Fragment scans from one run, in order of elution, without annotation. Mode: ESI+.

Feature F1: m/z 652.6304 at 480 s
**> 50 %** 634.6104	652.6317
**15–50 %** 264.2686	616.6011
**≤ 15 %** 59.0641	252.2655	263.2357	282.2796	355.2825	370.3701	379.2824	381.3014	407.3155	547.4669	575.4983	604.6058	650.4633

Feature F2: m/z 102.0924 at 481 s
**> 50 %** 60.0470	102.0924
**15–50 %** 60.0834
**≤ 15 %** 58.0677	74.1004

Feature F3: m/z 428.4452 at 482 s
**> 50 %** 372.3791	428.4454
**15–50 %** 310.3458
**≤ 15 %** 88.1168	272.2937	282.3131

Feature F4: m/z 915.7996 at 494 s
**> 50 %** 915.7887
**15–50 %** 810.6763	857.6782
**≤ 15 %** 88.1143	184.0730	264.2692	618.6259	630.6161	648.6320	815.6980	815.7176	828.6934	853.6346	856.6943	912.8537	912.8790

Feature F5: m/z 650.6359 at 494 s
**> 50 %** 650.6349
**15–50 %** 632.6259
**≤ 15 %** 247.2469	252.2692	253.2643	264.2690	265.2742	266.2699	282.2742	282.2892	283.2849	384.3761	385.4062	614.6118	619.6340	620.6223	648.5209

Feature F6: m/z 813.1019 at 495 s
**> 50 %** 632.6257
**15–50 %** 264.2682	265.2714	631.6195	650.6411	794.6849
**≤ 15 %** 184.0703	252.2692	253.2707	266.2755	282.2744	354.4135	355.4155	368.3921	384.3840	385.3860	602.6115	614.6268	619.6157	620.6315	630.6262	633.6361	634.6398	648.6467	649.6179	649.6403	651.6635	810.1088	810.6840

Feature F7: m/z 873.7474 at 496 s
**> 50 %** 815.6998
**15–50 %** 873.7499
**≤ 15 %** 184.0727	688.6282

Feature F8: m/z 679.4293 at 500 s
**> 50 %** 511.2405	623.3644	679.4336
**15–50 %** 567.3062
**≤ 15 %** 343.0601	399.1229	455.1790

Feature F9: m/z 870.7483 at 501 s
**> 50 %** 184.0737	794.6847
**15–50 %** 632.6321	812.6955
**≤ 15 %** 59.0637	264.2690	614.6195	650.6435	867.9217

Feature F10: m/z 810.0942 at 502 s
**> 50 %** 630.6078
**15–50 %** 184.0742	264.2625	392.2900	419.3441	419.3649	612.6070	648.6189	669.6149	792.6707	795.6823
**≤ 15 %** 262.2474	264.2778	282.2681	294.3124	307.2982	366.3695	392.3064	618.6082	618.6315	632.6306	648.6475	669.5899	792.6487	792.6996	794.6660	794.6930

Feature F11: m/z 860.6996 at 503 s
**> 50 %** 860.6879
**15–50 %** 675.6259	825.6973
**≤ 15 %** 265.2493	354.4125	633.6412	644.6321	645.6302	661.6104	662.6479	663.6442	681.6411	802.6407	834.6872	843.7076

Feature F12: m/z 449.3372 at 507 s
**> 50 %** 59.0634	449.3345
**≤ 15 %** 428.8418

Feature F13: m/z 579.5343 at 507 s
**> 50 %** 301.1417	579.5298
**≤ 15 %** 284.2944

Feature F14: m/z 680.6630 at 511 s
**> 50 %** 663.4520
**15–50 %** 383.3157	407.3149	495.2631	551.3286	575.5032	607.3898
**≤ 15 %** 439.1991	680.6597

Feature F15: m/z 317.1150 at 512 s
**> 50 %** 317.1155
**15–50 %** 256.9665
**≤ 15 %** 300.1363

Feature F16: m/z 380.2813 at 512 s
**> 50 %** 102.1289
**15–50 %** 380.2832
**≤ 15 %** 60.0825	149.0225	205.0876

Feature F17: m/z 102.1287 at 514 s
**> 50 %** 60.0474	102.1280
**15–50 %** 60.0834
**≤ 15 %** 58.0697

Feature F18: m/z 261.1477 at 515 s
**> 50 %** 98.9749
**15–50 %** 160.0327	201.0642
**≤ 15 %** 140.0060

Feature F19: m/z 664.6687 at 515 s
**> 50 %** 496.2680	552.3331	608.3903	646.6487	664.6663
**15–50 %** 264.2663	440.1984	495.2648
**≤ 15 %** 59.0633	271.2426	278.2819	282.2724	289.2492	327.0731	341.3072	383.1365	384.1479	439.1990	439.2213	549.4801	551.3281	606.5974	606.6232	607.3896	628.6276	629.5417	629.5562	647.5485	647.6594	647.6794

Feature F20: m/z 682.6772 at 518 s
**> 50 %** 665.4578	682.6750
**15–50 %** 609.3939
**≤ 15 %** 59.0629	440.2014	441.2054	496.2669	497.2691	552.3372	553.3276	553.3577	608.3806	608.4061	664.6265	664.6613

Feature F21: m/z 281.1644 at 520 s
**> 50 %** 149.0242	150.0266	151.0279
**15–50 %** 207.0916	281.1635
**≤ 15 %** 65.0410	121.0283	122.0320	205.0842	206.0909

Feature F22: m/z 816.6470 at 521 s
**> 50 %** 675.6298
**15–50 %** 184.0730
**≤ 15 %** 185.0779	631.5640	636.6603	654.6682	798.6915

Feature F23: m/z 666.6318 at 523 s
**> 50 %** 648.6529
**15–50 %** 354.4065	551.4956	631.5620
**≤ 15 %** 264.2669	284.2933	302.3043	311.2822	337.2665	340.3717	341.3122	354.4250	365.3002	367.3224	369.3387	382.4070	497.2886	498.2756	608.6227	608.6344	610.3901	630.6209	630.6534	631.6136	648.5966	648.7036	649.3564	649.5643	649.6028

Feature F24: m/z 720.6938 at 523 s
**> 50 %** 421.3295	423.3477	601.5211	605.5410
**15–50 %** 579.5388	605.5738	703.6008	720.7042
**≤ 15 %** 59.0646	159.1034	265.2518	301.1449	319.2743	341.3111	418.3414	419.3437	465.3782	465.4032	587.5095	662.6816	685.5834	702.6460	703.5405	703.5629

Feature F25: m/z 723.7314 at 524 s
**> 50 %** 663.4512
**15–50 %** 495.2642	551.3275	607.3873	706.5007	723.7209
**≤ 15 %** 59.0627	88.1131	354.4046	439.2172	453.2265	604.5272	607.4156	608.5674	636.6370	664.4474	664.5033	706.5663

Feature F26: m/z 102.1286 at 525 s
**> 50 %** 60.0477	102.1286
**15–50 %** 60.0838
**≤ 15 %** 58.0680	74.0974	84.0827

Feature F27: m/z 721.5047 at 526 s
**> 50 %** 721.5010
**≤ 15 %** 59.0638	263.2334	320.2660	421.3277	422.3365	423.3249	423.3514	424.3503	580.5319	601.5364	602.5013	602.5278	606.5340	606.5626	686.6570	704.5706	704.6149	719.2041	719.9197

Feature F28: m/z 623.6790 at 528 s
**> 50 %** 536.5765	623.6770
**15–50 %** 88.1131

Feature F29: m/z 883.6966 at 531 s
**> 50 %** 872.7091
**15–50 %** 883.7034
**≤ 15 %** 184.0730	689.6471	711.6202	835.6231	873.7142

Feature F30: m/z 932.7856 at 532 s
**> 50 %** 874.7176
**15–50 %** 932.7717
**≤ 15 %** 184.0736	873.7122

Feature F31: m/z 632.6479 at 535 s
**> 50 %** 264.2685	354.4091
**15–50 %** 614.6245
**≤ 15 %** 252.2681	282.2776	368.3907	602.6279

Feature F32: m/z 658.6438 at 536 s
**> 50 %** 658.6423
**≤ 15 %** 235.1678	252.2642	264.2654	282.2766	290.2752	292.3016	309.2460	310.0433	310.3030	311.0449	313.2814	380.4163	441.3727	497.4362	551.2860	593.3850	623.3992	623.4151	628.6417	640.6501	641.5339	641.5893	656.5988

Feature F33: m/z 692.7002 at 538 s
**> 50 %** 692.7004
**15–50 %** 413.2653	414.2688	577.5206
**≤ 15 %** 59.0628	265.2457	301.1418	302.1293	302.1429	489.4183	577.4738	634.6160	634.6454	674.6573	674.6987	675.4919	675.6708

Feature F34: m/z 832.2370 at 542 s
**> 50 %** 832.2371
**15–50 %** 355.0693	690.6458	691.6479
**≤ 15 %** 147.0664	184.0722	221.0830	266.9961	281.0544	295.1063	326.9692	341.0179	371.0948	400.9869	415.0222	415.0429	429.0876	429.1156	442.2953	503.0968	503.1222	577.1283	599.4983	647.5930	649.5182	669.6469	689.6376	774.5208

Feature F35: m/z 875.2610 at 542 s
**> 50 %** 184.0730	690.6433
**15–50 %** 185.0755	689.6404
**≤ 15 %** 125.0001	186.0769	875.2653

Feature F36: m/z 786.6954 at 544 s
**> 50 %** 786.6888
**15–50 %** 184.0711
**≤ 15 %** 88.1137	263.2368	392.3026	395.3562	396.4106	489.3938	491.4030	491.4369	508.5317	508.5870	515.4012	517.4125	531.4224	531.4513	545.4622	597.4694	597.4955	599.4829	599.5109	599.5211	601.5189	603.5106	606.6040	624.6351	645.6070	728.5757	769.6030	769.6541

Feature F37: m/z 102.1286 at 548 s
**> 50 %** 60.0469	102.1284
**15–50 %** 60.0833
**≤ 15 %** 57.0723	58.0677	61.0683	74.0990	84.0834

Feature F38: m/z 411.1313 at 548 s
**> 50 %** 132.1398	133.1412

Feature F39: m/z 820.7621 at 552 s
**> 50 %** 820.7598
**≤ 15 %** 184.0764	209.0199	237.0443	341.2258	466.5297	473.3296	473.3487	489.3284	521.4453	634.5951	635.5950	635.6143	640.6651	680.6213	680.6562	743.6120	743.6491	760.5955	761.6160	762.5511	762.5897	762.6102	785.6732	785.7325	803.6605	803.6793	803.6923	803.7274

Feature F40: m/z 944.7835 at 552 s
**> 50 %** 886.7280
**≤ 15 %** 184.0722	552.5987	761.6414	802.6633	868.5810	884.5585

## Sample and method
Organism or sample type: Mus musculus
Material: dorsal root ganglia
Treatment: high-fat diet
Time: 16 weeks of age
Strain: C57BL/6
Study: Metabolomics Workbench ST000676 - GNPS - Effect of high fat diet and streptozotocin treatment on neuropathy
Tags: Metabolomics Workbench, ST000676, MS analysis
